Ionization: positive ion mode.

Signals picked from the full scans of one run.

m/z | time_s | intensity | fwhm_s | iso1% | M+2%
113.964 | 8 | 5.7e1 | 6 | - | -
113.968 | 24 | 4.2e1 | 5 | - | -
158.961 | 33 | 7.5e1 | 4 | - | -
130.966 | 33 | 5.2e1 | 9 | - | -
113.966 | 34 | 4.8e1 | 14 | - | -
112.969 | 42 | 1.5e2 | 5 | - | -
413.881 | 42 | 1.4e2 | 2 | - | -
669.837 | 42 | 1.1e2 | 3 | - | -
231.925 | 42 | 1.1e2 | 3 | 23 | -
184.964 | 42 | 6.6e1 | 3 | - | -
414.885 | 42 | 6.3e1 | 3 | - | -
202.974 | 42 | 5.6e1 | 3 | - | -
445.837 | 42 | 4.2e1 | 3 | - | -
254.944 | 43 | 3.1e2 | 4 | - | -
223.991 | 43 | 3.1e2 | 4 | - | -
111.010 | 43 | 2.6e2 | 5 | - | -
213.917 | 43 | 2.6e2 | 4 | - | -
112.007 | 43 | 2.3e2 | 5 | - | -
200.975 | 43 | 1.7e2 | 4 | - | -
128.021 | 43 | 1.3e2 | 5 | - | -
299.906 | 43 | 1.1e2 | 2 | - | -
255.945 | 43 | 1.0e2 | 4 | - | -
114.990 | 43 | 9.8e1 | 5 | - | -
224.991 | 43 | 9.7e1 | 4 | - | -
671.835 | 43 | 9.2e1 | 3 | - | -
700.797 | 43 | 8.1e1 | 2 | - | -
444.838 | 43 | 8.1e1 | 4 | - | -
672.832 | 43 | 7.1e1 | 4 | - | -
183.962 | 43 | 6.2e1 | 3 | - | -
415.882 | 43 | 6.1e1 | 3 | - | -
140.962 | 43 | 4.1e2 | 4 | - | -
182.965 | 43 | 1.8e2 | 5 | - | -
225.990 | 43 | 9.4e1 | 3 | - | -
201.978 | 43 | 4.7e1 | 4 | - | -
215.919 | 43 | 4.6e1 | 4 | - | -
100.028 | 43 | 4.5e1 | 3 | - | -
330.853 | 44 | 6.1e1 | 3 | - | -
1200.446 | 46 | 1.1e2 | 3 | - | -
1115.488 | 46 | 4.7e1 | 3 | - | -
442.800 | 47 | 2.5e2 | 3 | - | -
964.534 | 47 | 2.0e2 | 3 | - | -
628.696 | 47 | 1.6e2 | 3 | - | -
1046.502 | 47 | 1.5e2 | 3 | 60 | -
694.684 | 47 | 1.3e2 | 3 | - | -
948.562 | 47 | 1.2e2 | 3 | - | -
946.564 | 47 | 1.1e2 | 3 | - | -
1116.488 | 47 | 1.1e2 | 2 | - | -
864.602 | 47 | 9.5e1 | 3 | - | -
1082.492 | 47 | 7.0e1 | 2 | - | -
998.541 | 47 | 6.2e1 | 3 | - | -
1080.497 | 47 | 4.3e1 | 3 | - | -
290.845 | 47 | 3.0e3 | 2 | - | -
206.881 | 47 | 1.7e3 | 4 | - | -
542.730 | 47 | 1.6e3 | 4 | 9 | 56
458.769 | 47 | 1.2e3 | 3 | - | -
292.847 | 47 | 1.0e3 | 3 | - | -
460.770 | 47 | 6.0e2 | 3 | - | -
208.886 | 47 | 5.8e2 | 3 | - | -
710.659 | 47 | 2.9e2 | 3 | - | -
626.694 | 47 | 2.8e2 | 3 | - | -
716.616 | 47 | 2.6e2 | 3 | - | -
794.616 | 47 | 2.4e2 | 3 | - | -
546.728 | 47 | 2.1e2 | 4 | - | -
712.652 | 47 | 2.0e2 | 3 | - | -
880.577 | 47 | 2.0e2 | 2 | - | -
718.612 | 47 | 1.9e2 | 3 | - | -
291.854 | 47 | 1.7e2 | 3 | - | -
1136.434 | 47 | 1.1e2 | 2 | - | -
862.604 | 47 | 1.1e2 | 3 | - | -
1134.454 | 47 | 1.1e2 | 2 | - | -
696.677 | 47 | 1.0e2 | 3 | - | -
966.524 | 47 | 1.0e2 | 3 | - | -
444.793 | 47 | 9.1e1 | 3 | - | -
1040.517 | 47 | 8.9e1 | 3 | - | -
190.913 | 47 | 8.2e1 | 3 | - | -
954.530 | 47 | 8.1e1 | 4 | - | -
952.533 | 47 | 7.5e1 | 3 | - | -
612.717 | 47 | 7.5e1 | 3 | - | -
1302.378 | 47 | 7.3e1 | 3 | - | -
1090.484 | 47 | 7.0e1 | 3 | - | -
630.694 | 47 | 6.2e1 | 2 | - | -
1215.422 | 47 | 6.2e1 | 3 | - | -
1034.508 | 47 | 6.1e1 | 2 | - | -
1466.297 | 47 | 5.5e1 | 2 | - | -
1094.464 | 47 | 4.9e1 | 4 | - | -
122.923 | 48 | 1.0e3 | 4 | - | -
124.925 | 48 | 2.3e2 | 3 | - | -
294.849 | 48 | 1.5e2 | 3 | - | -
778.636 | 48 | 1.2e2 | 4 | - | -
207.894 | 48 | 1.1e2 | 2 | - | -
963.548 | 48 | 9.9e1 | 3 | - | -
1036.492 | 48 | 7.4e1 | 2 | - | -
210.886 | 48 | 5.2e1 | 2 | - | -
212.849 | 48 | 2.3e2 | 5 | - | -
175.123 | 49 | 1.1e2 | 4 | - | -
214.850 | 49 | 8.2e1 | 4 | - | -
185.033 | 49 | 6.2e2 | 2 | - | -
105.112 | 49 | 9.1e1 | 3 | - | -
174.895 | 50 | 1.6e2 | 4 | - | -
104.104 | 50 | 4.6e2 | 4 | - | -
147.077 | 50 | 3.2e2 | 4 | - | -
258.111 | 50 | 7.7e1 | 3 | - | -
130.048 | 51 | 4.4e2 | 4 | 13 | -
120.066 | 51 | 4.7e1 | 2 | - | -
148.058 | 51 | 5.6e2 | 2 | - | -
104.071 | 51 | 1.6e2 | 2 | - | -
102.056 | 51 | 1.1e2 | 4 | - | -
149.065 | 51 | 6.6e1 | 3 | - | -
215.022 | 52 | 6.8e1 | 3 | - | -
219.029 | 52 | 1.5e2 | 5 | - | -
455.118 | 53 | 5.3e2 | 3 | - | -
138.054 | 54 | 3.0e2 | 3 | - | -
457.114 | 54 | 7.0e1 | 3 | - | -
263.019 | 55 | 3.9e2 | 6 | - | -
116.070 | 55 | 2.7e2 | 2 | - | -
111.044 | 55 | 8.4e1 | 2 | - | -
129.057 | 55 | 6.0e1 | 2 | - | -
476.163 | 56 | 1.1e2 | 6 | - | -
543.131 | 56 | 9.7e2 | 3 | - | -
325.112 | 56 | 8.5e2 | 2 | - | -
343.125 | 56 | 3.8e2 | 2 | - | -
127.039 | 56 | 3.4e2 | 3 | - | -
490.182 | 56 | 2.4e2 | 4 | - | -
145.051 | 56 | 2.4e2 | 2 | - | -
505.173 | 56 | 2.2e2 | 3 | - | -
685.241 | 56 | 1.6e2 | 2 | 39 | -
163.061 | 56 | 1.4e2 | 4 | - | -
326.120 | 56 | 1.3e2 | 2 | - | -
361.141 | 56 | 1.2e2 | 2 | - | -
1047.298 | 56 | 1.1e2 | 2 | - | -
487.167 | 56 | 1.1e2 | 2 | - | -
123.056 | 56 | 1.1e2 | 2 | - | -
706.187 | 56 | 9.6e1 | 4 | - | -
109.029 | 56 | 6.8e1 | 3 | - | -
1027.358 | 56 | 6.4e1 | 3 | - | -
900.206 | 56 | 4.9e1 | 3 | - | -
276.124 | 57 | 2.3e2 | 3 | - | -
885.250 | 57 | 7.2e1 | 3 | - | -
441.105 | 57 | 5.1e1 | 3 | - | -
306.133 | 57 | 5.0e1 | 2 | - | -
348.071 | 57 | 6.9e2 | 2 | 14 | -
365.109 | 57 | 2.3e2 | 6 | 17 | -
1065.310 | 57 | 1.5e2 | 3 | 53 | 25
712.197 | 57 | 1.1e2 | 4 | - | -
558.092 | 57 | 7.3e1 | 4 | - | -
514.131 | 57 | 5.9e1 | 3 | - | -
381.067 | 58 | 2.8e3 | 4 | - | -
382.081 | 58 | 7.9e2 | 6 | - | -
383.081 | 58 | 5.7e2 | 6 | - | -
723.196 | 58 | 3.3e2 | 4 | 26 | 20
738.154 | 58 | 1.9e2 | 5 | 56 | 21
1065.320 | 58 | 1.7e2 | 4 | 46 | 22
576.103 | 58 | 1.2e2 | 5 | - | -
541.135 | 58 | 8.2e1 | 4 | 44 | -
279.050 | 58 | 6.5e1 | 4 | - | -
1080.275 | 58 | 5.5e1 | 3 | - | -
134.045 | 58 | 4.6e1 | 7 | - | -
1750.538 | 58 | 4.4e1 | 3 | - | -
414.050 | 58 | 4.3e1 | 6 | - | -
396.038 | 58 | 9.5e1 | 10 | - | -
837.134 | 58 | 5.8e1 | 2 | - | -
472.204 | 59 | 9.2e1 | 3 | - | -
797.132 | 59 | 4.3e1 | 3 | - | -
130.082 | 59 | 5.3e2 | 3 | - | -
776.105 | 59 | 4.8e1 | 4 | - | -
131.092 | 60 | 6.2e1 | 3 | - | -
517.010 | 60 | 6.2e1 | 6 | - | -
118.089 | 60 | 6.0e1 | 5 | - | -
460.203 | 61 | 7.7e1 | 2 | - | -
495.019 | 61 | 4.2e1 | 7 | 17 | -
275.995 | 62 | 5.4e1 | 8 | - | -
185.008 | 65 | 4.6e1 | 5 | - | -
118.088 | 77 | 6.8e1 | 5 | - | -
131.090 | 78 | 1.4e2 | 3 | - | -
348.071 | 78 | 6.7e2 | 3 | 19 | -
185.009 | 80 | 1.2e2 | 6 | - | -
150.059 | 85 | 9.4e1 | 5 | 12 | -
133.034 | 85 | 6.7e1 | 4 | - | -
185.011 | 88 | 4.7e1 | 4 | - | -
169.014 | 89 | 1.3e2 | 3 | - | -
673.186 | 89 | 8.0e1 | 2 | - | -
337.091 | 90 | 3.4e2 | 3 | 26 | -
129.019 | 90 | 1.3e2 | 4 | - | -
437.976 | 90 | 1.2e2 | 3 | - | -
393.988 | 90 | 1.2e2 | 3 | 18 | -
337.598 | 90 | 1.2e2 | 2 | - | -
139.005 | 90 | 1.1e2 | 3 | - | -
438.983 | 90 | 8.9e1 | 4 | - | -
157.016 | 90 | 4.3e1 | 3 | - | -
322.086 | 91 | 5.5e1 | 9 | - | -
130.053 | 95 | 5.6e1 | 5 | - | -
164.074 | 95 | 2.7e2 | 5 | 10 | 8
133.032 | 95 | 5.7e1 | 5 | - | -
228.971 | 97 | 5.3e1 | 4 | - | -
158.962 | 101 | 6.6e1 | 4 | - | -
141.961 | 106 | 7.0e1 | 23 | - | -
130.053 | 108 | 4.5e1 | 6 | - | -
322.086 | 109 | 2.3e2 | 7 | 22 | -
643.176 | 109 | 8.7e1 | 5 | 34 | -
158.961 | 109 | 5.5e1 | 4 | - | -
514.129 | 109 | 4.5e1 | 7 | - | -
643.164 | 109 | 4.7e1 | 7 | 63 | -
113.036 | 110 | 9.6e1 | 3 | - | -
158.965 | 111 | 6.1e1 | 10 | - | -
229.159 | 112 | 4.3e1 | 5 | - | -
182.080 | 113 | 4.5e2 | 3 | - | -
165.055 | 113 | 2.5e2 | 3 | - | -
613.159 | 113 | 2.0e2 | 3 | - | -
136.076 | 113 | 1.3e2 | 3 | 12 | -
484.109 | 113 | 8.7e1 | 6 | - | -
123.045 | 113 | 4.3e1 | 2 | - | -
307.080 | 113 | 2.9e2 | 5 | 30 | -
101.024 | 113 | 1.2e2 | 3 | - | -
355.074 | 113 | 5.0e1 | 3 | - | -
147.046 | 113 | 4.3e1 | 3 | - | -
408.002 | 114 | 8.5e1 | 4 | - | -
348.074 | 117 | 1.6e2 | 3 | - | -
132.101 | 118 | 2.0e2 | 3 | - | -
269.110 | 119 | 3.1e2 | 3 | - | -
136.063 | 119 | 2.1e2 | 3 | 9 | -
132.101 | 123 | 3.7e2 | 2 | - | -
152.057 | 123 | 1.2e2 | 2 | - | -
284.104 | 123 | 7.0e1 | 3 | - | -
346.119 | 127 | 4.2e1 | 3 | - | -
130.966 | 128 | 4.5e1 | 8 | - | -
113.966 | 129 | 4.9e1 | 9 | - | -
130.969 | 130 | 4.9e1 | 14 | - | -
141.960 | 131 | 5.3e1 | 56 | - | -
158.963 | 134 | 9.7e1 | 26 | - | -
160.076 | 136 | 2.3e2 | 3 | - | -
130.966 | 139 | 4.5e1 | 9 | - | -
158.961 | 140 | 9.1e1 | 8 | - | -
113.965 | 144 | 5.0e1 | 20 | - | -
141.963 | 147 | 4.8e1 | 5 | - | -
158.963 | 149 | 9.0e1 | 8 | - | -
113.968 | 152 | 4.5e1 | 4 | - | -
167.093 | 153 | 7.4e1 | 4 | - | -
166.084 | 153 | 4.6e2 | 4 | - | -
120.082 | 154 | 2.7e2 | 4 | 14 | -
434.156 | 156 | 6.0e1 | 4 | - | -
368.103 | 157 | 5.3e1 | 3 | - | -
220.119 | 162 | 2.1e2 | 2 | - | -
219.137 | 164 | 9.1e1 | 2 | - | -
128.952 | 169 | 4.7e1 | 13 | - | -
219.051 | 171 | 1.1e2 | 2 | - | -
474.175 | 176 | 2.3e2 | 3 | 31 | -
319.132 | 176 | 4.3e1 | 3 | - | -
113.964 | 177 | 5.0e1 | 5 | - | -
128.954 | 181 | 4.3e1 | 22 | - | -
298.098 | 182 | 7.1e1 | 4 | - | -
158.963 | 183 | 1.0e2 | 17 | - | -
501.125 | 183 | 8.7e1 | 2 | - | -
141.959 | 183 | 4.5e1 | 9 | - | -
448.195 | 188 | 3.3e2 | 3 | - | -
158.963 | 189 | 1.1e2 | 37 | - | -
141.958 | 190 | 4.4e1 | 5 | - | -
188.072 | 192 | 2.7e2 | 3 | 17 | -
205.097 | 192 | 1.0e2 | 2 | - | -
113.966 | 195 | 5.5e1 | 91 | - | -
561.244 | 196 | 1.7e2 | 3 | - | -
128.951 | 198 | 4.2e1 | 6 | - | -
130.968 | 199 | 5.8e1 | 108 | - | -
128.954 | 209 | 4.7e1 | 13 | - | -
693.080 | 216 | 7.3e1 | 3 | 25 | -
581.146 | 216 | 3.0e3 | 3 | 31 | 9
613.131 | 216 | 5.7e1 | 3 | - | -
580.150 | 217 | 5.1e1 | 4 | - | -
438.186 | 218 | 6.4e1 | 8 | - | -
128.952 | 224 | 4.9e1 | 14 | - | -
128.950 | 225 | 4.8e1 | 4 | - | -
603.127 | 227 | 5.4e1 | 6 | - | -
582.153 | 227 | 3.0e3 | 3 | 31 | -
1741.434 | 227 | 1.2e2 | 2 | - | -
563.143 | 227 | 1.2e2 | 4 | - | -
1214.209 | 227 | 1.1e2 | 3 | - | -
1216.220 | 227 | 6.6e1 | 3 | 41 | -
1161.294 | 228 | 2.2e2 | 3 | 53 | -
580.140 | 228 | 2.0e2 | 3 | - | -
613.142 | 228 | 1.9e2 | 3 | 32 | -
563.133 | 228 | 1.1e2 | 4 | - | -
607.601 | 228 | 8.1e1 | 3 | 115 | -
634.067 | 228 | 7.6e1 | 4 | - | -
681.076 | 228 | 7.1e1 | 3 | - | -
635.066 | 228 | 6.2e1 | 7 | - | -
680.066 | 228 | 6.0e1 | 6 | - | -
579.136 | 228 | 1.3e2 | 4 | - | -
1161.289 | 231 | 6.7e1 | 2 | - | -
613.138 | 232 | 9.6e1 | 3 | - | -
565.151 | 233 | 3.2e3 | 3 | 34 | -
568.156 | 233 | 6.7e1 | 3 | - | -
233.086 | 234 | 5.9e1 | 2 | - | -
664.076 | 235 | 9.4e1 | 5 | - | -
449.112 | 235 | 6.8e1 | 3 | - | -
611.158 | 235 | 3.6e3 | 3 | 33 | 10
665.080 | 235 | 8.8e1 | 3 | - | -
643.150 | 235 | 7.2e1 | 4 | - | -
209.155 | 235 | 4.3e1 | 4 | - | -
515.139 | 236 | 4.2e1 | 3 | - | -
727.207 | 238 | 9.5e1 | 3 | 38 | -
158.963 | 239 | 1.1e2 | 17 | - | -
595.166 | 239 | 1.7e2 | 3 | - | -
128.953 | 240 | 4.7e1 | 18 | - | -
337.059 | 240 | 7.1e1 | 5 | - | -
1182.221 | 243 | 1.0e2 | 3 | - | -
567.351 | 243 | 5.9e1 | 5 | - | -
1184.223 | 243 | 4.4e1 | 2 | - | -
566.158 | 244 | 3.2e3 | 3 | 31 | 7
547.142 | 244 | 1.9e2 | 3 | - | -
1129.304 | 244 | 1.9e2 | 2 | 60 | -
566.866 | 244 | 4.7e1 | 4 | - | -
957.137 | 245 | 8.5e1 | 2 | - | -
437.992 | 245 | 8.6e1 | 3 | - | -
730.044 | 245 | 8.2e1 | 2 | - | -
434.024 | 245 | 5.4e1 | 2 | - | -
449.107 | 247 | 9.5e2 | 3 | - | -
450.116 | 247 | 2.4e2 | 4 | - | -
773.197 | 249 | 1.7e2 | 3 | - | -
774.182 | 249 | 6.3e1 | 3 | - | -
565.151 | 249 | 3.9e3 | 4 | 34 | 10
547.145 | 249 | 9.4e1 | 4 | - | -
618.066 | 249 | 5.6e1 | 4 | 64 | -
595.165 | 253 | 1.2e3 | 3 | - | -
128.954 | 255 | 4.8e1 | 15 | - | -
595.163 | 257 | 3.8e3 | 3 | 35 | 10
648.075 | 257 | 1.2e2 | 3 | - | -
649.081 | 257 | 1.1e2 | 3 | - | -
433.112 | 257 | 1.1e2 | 3 | - | -
1243.254 | 257 | 4.9e1 | 3 | - | -
480.225 | 260 | 2.1e2 | 4 | - | -
158.963 | 261 | 1.1e2 | 18 | - | -
565.160 | 263 | 8.6e1 | 5 | 29 | -
757.199 | 263 | 7.3e2 | 3 | 36 | -
625.170 | 265 | 5.5e3 | 3 | - | -
787.208 | 265 | 3.0e3 | 3 | 37 | 12
626.181 | 265 | 1.9e3 | 3 | 30 | 7
678.090 | 265 | 1.3e2 | 3 | - | -
463.123 | 265 | 7.0e1 | 3 | - | -
819.189 | 265 | 5.1e1 | 3 | - | -
841.122 | 265 | 4.9e1 | 3 | - | -
482.240 | 265 | 2.3e2 | 3 | 24 | -
647.163 | 265 | 4.7e1 | 2 | - | -
535.144 | 266 | 3.6e2 | 3 | - | -
480.225 | 267 | 1.9e2 | 3 | 32 | -
683.146 | 271 | 3.5e2 | 3 | 39 | -
433.117 | 273 | 1.3e2 | 3 | - | -
757.201 | 274 | 2.1e2 | 3 | 39 | -
787.212 | 275 | 2.8e2 | 3 | 32 | 16
581.146 | 277 | 9.7e1 | 4 | - | -
339.074 | 278 | 1.4e2 | 3 | - | -
669.169 | 279 | 9.7e1 | 3 | - | -
593.155 | 279 | 7.4e1 | 3 | - | -
595.174 | 279 | 5.2e1 | 8 | - | -
787.199 | 280 | 6.1e1 | 5 | - | -
147.047 | 281 | 7.0e1 | 3 | - | -
463.124 | 283 | 2.2e2 | 3 | 27 | -
449.109 | 284 | 5.8e2 | 3 | 24 | -
339.078 | 285 | 5.5e1 | 4 | - | -
128.953 | 286 | 4.7e1 | 20 | - | -
321.069 | 287 | 5.6e1 | 4 | - | -
113.966 | 288 | 5.5e1 | 37 | - | -
854.147 | 290 | 9.7e1 | 3 | - | -
855.139 | 290 | 7.5e1 | 4 | 71 | -
823.197 | 290 | 6.1e1 | 5 | - | -
801.221 | 291 | 7.9e3 | 3 | 38 | 13
805.244 | 291 | 1.0e2 | 3 | - | -
177.055 | 291 | 7.7e1 | 4 | - | -
741.201 | 291 | 5.0e2 | 5 | 47 | -
741.206 | 292 | 5.3e2 | 4 | 45 | -
493.136 | 292 | 3.5e2 | 3 | 21 | -
331.083 | 292 | 2.9e2 | 3 | - | -
825.146 | 292 | 8.1e1 | 3 | - | -
800.233 | 292 | 4.2e1 | 3 | - | -
771.216 | 292 | 4.8e3 | 3 | 39 | 12
655.189 | 294 | 1.7e2 | 4 | - | -
579.174 | 297 | 9.4e1 | 3 | - | -
567.176 | 297 | 6.2e1 | 3 | - | -
128.952 | 299 | 4.6e1 | 4 | - | -
639.193 | 302 | 8.4e2 | 3 | 31 | 8
128.955 | 302 | 5.6e1 | 23 | - | -
186.959 | 302 | 4.9e1 | 32 | - | -
609.183 | 303 | 2.2e2 | 3 | 36 | -
577.155 | 305 | 2.9e2 | 3 | 30 | 11
317.033 | 306 | 9.0e1 | 4 | - | -
141.960 | 306 | 4.3e1 | 8 | - | -
625.180 | 307 | 2.2e2 | 4 | - | -
317.038 | 307 | 8.6e1 | 4 | - | -
741.205 | 307 | 7.0e1 | 4 | - | -
801.226 | 308 | 1.2e2 | 3 | 46 | 24
595.164 | 308 | 8.4e1 | 4 | 37 | -
771.220 | 309 | 1.5e2 | 3 | 42 | -
639.198 | 310 | 6.5e1 | 3 | - | -
859.194 | 315 | 4.0e2 | 4 | 45 | 15
987.278 | 317 | 1.1e2 | 3 | - | -
492.121 | 317 | 7.5e1 | 5 | - | -
592.056 | 317 | 6.3e1 | 3 | - | -
331.084 | 317 | 5.7e1 | 3 | - | -
829.187 | 317 | 5.5e1 | 4 | - | -
493.127 | 318 | 3.5e3 | 3 | 36 | -
985.263 | 318 | 5.9e2 | 3 | - | -
1038.166 | 318 | 7.8e1 | 4 | - | -
